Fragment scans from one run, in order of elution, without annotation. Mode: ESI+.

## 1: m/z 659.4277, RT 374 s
133.087 75
239.150 54
253.216 100
342.215 58
347.220 56
365.141 76
393.200 58
611.322 60
635.405 52
655.345 54

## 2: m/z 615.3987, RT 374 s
113.058 71
133.084 80
153.051 92
254.220 94
261.129 100
300.201 83
348.187 73
372.992 74
393.211 70
486.387 89

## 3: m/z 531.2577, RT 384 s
222.125 6
261.160 6
284.176 6
363.251 5
377.227 6
451.361 12
452.373 8
459.286 6
529.349 14
531.257 100

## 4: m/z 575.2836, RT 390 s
81.072 12
221.142 15
255.232 31
289.854 12
327.195 18
373.273 14
455.352 18
495.386 24
496.391 17
575.283 100

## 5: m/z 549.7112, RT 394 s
89.059 100
102.067 37
133.085 87
177.109 33
199.123 37
221.136 44
255.231 30
274.169 30
419.220 35
487.975 48

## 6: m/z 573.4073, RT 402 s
89.058 39
133.085 51
177.111 22
255.234 23
314.244 23
393.214 21
481.294 23
564.892 100
565.894 32
573.407 59

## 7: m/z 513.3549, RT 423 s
89.058 26
99.113 19
103.075 16
146.097 35
188.103 17
278.136 17
329.183 19
505.869 17
510.812 18
513.354 100

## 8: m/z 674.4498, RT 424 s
133.088 38
153.051 49
283.262 100
344.231 25
349.187 31
373.181 27
393.205 27
450.375 31
499.356 44
672.395 25

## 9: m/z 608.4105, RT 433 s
89.061 20
109.027 30
153.054 42
177.112 22
195.121 20
283.263 100
349.190 17
461.241 19
583.886 24
605.320 27

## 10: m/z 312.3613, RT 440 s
85.104 7
111.077 5
111.115 3
157.017 5
161.180 4
163.157 5
214.771 5
255.063 4
279.234 4
312.363 100

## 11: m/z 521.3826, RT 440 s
89.059 59
133.084 100
134.085 47
177.110 80
265.169 74
349.774 62
406.241 53
414.762 59
512.867 95
513.370 54

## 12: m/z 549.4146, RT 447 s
117.089 90
175.131 100
233.177 70
244.168 81
293.180 74
299.202 65
311.191 79
329.202 98
540.907 96
547.415 81

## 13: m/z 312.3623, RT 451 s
106.073 15
153.015 12
156.072 13
164.950 10
213.039 13
219.217 10
245.154 10
251.198 19
297.248 10
312.365 100

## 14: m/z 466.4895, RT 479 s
89.074 24
113.155 23
133.109 81
221.176 25
239.188 26
340.268 100
340.771 29
348.782 51
349.280 34
449.463 70

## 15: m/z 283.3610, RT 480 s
111.118 52
123.162 58
125.140 71
129.136 77
135.162 59
139.159 100
143.159 48
149.183 61
177.225 57
181.219 56

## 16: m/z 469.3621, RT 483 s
85.101 63
155.095 75
288.181 65
340.210 100
340.709 69
349.216 77
351.196 89
407.327 94
437.246 61
459.272 72

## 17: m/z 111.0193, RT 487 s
99.512 47
100.508 43
101.507 43
107.009 38
108.517 100
109.515 60

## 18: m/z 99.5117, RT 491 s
88.004 85
97.009 100
99.512 98

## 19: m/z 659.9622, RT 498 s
100.086 61
101.096 55
108.087 57
117.093 86
235.167 56
271.702 84
273.186 100
300.238 62
313.195 74
339.325 72

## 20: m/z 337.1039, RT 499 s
125.096 44
142.961 46
151.101 65
184.892 97
221.936 48
226.221 30
279.118 35
337.104 100

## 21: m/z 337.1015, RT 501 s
95.090 48
137.140 42
167.104 42
180.998 36
184.889 33
290.169 35
319.287 36
335.311 34
335.344 35
337.105 100

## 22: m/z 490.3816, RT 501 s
97.992 53
159.117 54
173.154 69
201.117 58
232.186 53
255.229 100
272.213 66
485.344 60
486.282 55
488.313 55

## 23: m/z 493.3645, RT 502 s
112.999 60
115.117 49
117.105 53
177.112 100
239.151 96
301.220 52
329.191 48
449.373 53
451.126 57
453.240 55

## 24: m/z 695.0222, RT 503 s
101.096 44
115.075 32
117.089 100
215.211 29
229.142 32
255.229 50
273.187 40
311.295 72
422.258 35
466.351 33

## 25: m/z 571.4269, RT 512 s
89.057 49
102.066 37
133.085 44
135.119 40
221.138 67
341.337 40
436.774 46
562.917 99
565.895 54
571.419 100

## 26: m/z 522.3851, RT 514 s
115.109 75
173.153 100
185.133 53
212.181 36
214.151 78
231.193 42
307.243 38
381.323 33
513.362 31
520.396 43

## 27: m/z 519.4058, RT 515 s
101.097 53
114.979 35
115.111 51
117.092 51
173.154 100
175.132 46
185.134 39
243.178 100
261.706 35
307.243 37

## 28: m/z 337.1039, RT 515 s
133.086 43
135.968 39
136.913 34
190.897 43
300.272 54
317.212 34
337.105 100

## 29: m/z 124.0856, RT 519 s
98.860 3
124.084 100

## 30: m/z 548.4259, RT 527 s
115.111 100
117.088 33
173.153 90
185.136 40
214.156 45
231.195 34
243.173 47
272.193 32
281.165 29
405.317 37

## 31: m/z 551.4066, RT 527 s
101.095 51
115.112 66
117.089 88
173.153 100
214.148 32
214.169 32
233.173 34
330.246 36
542.392 42
551.407 52

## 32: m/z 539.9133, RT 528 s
101.096 56
115.075 54
117.097 100
171.113 59
173.155 86
209.122 53
214.186 56
271.227 54
289.252 57
352.814 55

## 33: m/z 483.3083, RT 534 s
87.078 13
121.102 15
149.063 13
183.101 13
226.215 13
233.168 14
366.978 15
465.388 16
480.391 13
483.308 100

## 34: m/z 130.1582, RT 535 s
97.007 45
108.978 9
111.018 79
111.096 9
115.966 17
116.968 22
120.024 32
120.039 38
130.157 100

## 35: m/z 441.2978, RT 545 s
93.071 16
121.097 16
173.140 17
175.152 20
201.164 16
227.200 16
228.891 23
315.154 16
352.791 15
441.292 100

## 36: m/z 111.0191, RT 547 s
98.505 11
99.511 47
100.509 27
106.785 4
108.518 100
109.513 41

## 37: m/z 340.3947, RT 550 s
84.969 12
163.084 17
200.979 13
211.010 12
213.161 14
216.923 17
218.984 13
321.290 9
338.098 16
340.395 100

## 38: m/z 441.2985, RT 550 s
107.965 24
121.110 31
212.202 65
226.214 100
228.896 41
240.237 32
244.230 36
315.165 29
439.375 33
441.303 55

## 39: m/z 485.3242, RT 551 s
101.061 11
177.112 13
188.977 12
227.131 10
264.260 11
284.314 13
291.223 10
295.271 11
301.065 10
485.326 100

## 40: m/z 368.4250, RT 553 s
81.071 10
135.121 8
162.908 8
184.890 12
185.235 8
252.876 13
284.803 7
299.140 8
352.108 7
368.426 100

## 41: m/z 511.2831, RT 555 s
95.084 9
142.937 100
160.950 9
183.099 9
213.152 9
223.211 10
269.821 9
395.814 8
421.368 8
511.279 14

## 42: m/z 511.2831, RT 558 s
95.088 8
133.088 8
142.939 100
144.931 17
160.948 12
175.149 12
226.954 7
240.232 12
284.823 9
511.279 18

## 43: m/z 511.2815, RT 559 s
134.051 6
142.939 100
143.936 9
144.932 20
145.101 7
160.949 11
162.956 6
213.198 7
466.388 6
511.285 24

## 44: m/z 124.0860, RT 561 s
75.873 10
78.900 8
83.059 13
90.013 11
124.085 100

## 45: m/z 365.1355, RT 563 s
90.977 17
105.034 21
185.883 14
243.098 14
252.881 32
280.142 29
296.858 17
305.125 11
348.284 17
365.137 100

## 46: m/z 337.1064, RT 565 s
107.069 38
120.986 41
132.982 36
149.111 18
149.136 35
190.898 39
191.145 27
319.294 31
335.221 30
337.111 100

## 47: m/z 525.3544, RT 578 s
184.895 29
189.166 30
190.899 26
191.901 28
251.264 25
270.884 24
280.229 25
352.810 24
417.208 24
525.352 100

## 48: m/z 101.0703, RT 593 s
100.109 13
101.070 100

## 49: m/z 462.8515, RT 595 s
158.965 30
181.081 36
183.209 32
226.954 100
227.952 37
256.963 44
265.230 48
294.933 34
412.818 31
416.218 33

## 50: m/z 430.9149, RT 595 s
90.978 18
133.984 16
158.963 66
226.951 100
227.949 13
252.875 20
294.936 14
362.929 17
365.137 16
429.320 18

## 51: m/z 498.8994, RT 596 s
141.132 19
158.966 38
188.101 19
226.952 100
227.951 15
294.936 14
296.991 16
362.924 34
403.029 13
457.108 15

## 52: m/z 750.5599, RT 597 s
146.092 19
226.841 23
226.956 28
255.231 100
256.230 25
269.250 19
270.165 20
281.258 18
542.771 18
750.566 45

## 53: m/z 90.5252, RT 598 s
78.997 8
79.016 49
79.098 7
88.022 100
88.066 2
89.003 8

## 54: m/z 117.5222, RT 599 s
98.961 78
99.946 100
100.024 90
113.962 71

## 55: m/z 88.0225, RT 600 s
86.005 24
88.021 100

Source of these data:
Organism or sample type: Homo sapiens
Instrument: maXis
Method: C18 positive ESI, maXis Q-TOF
Material: skin swab, Face
Time: week 9
Clinical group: healthy
Treatment: personal products resumed
Project: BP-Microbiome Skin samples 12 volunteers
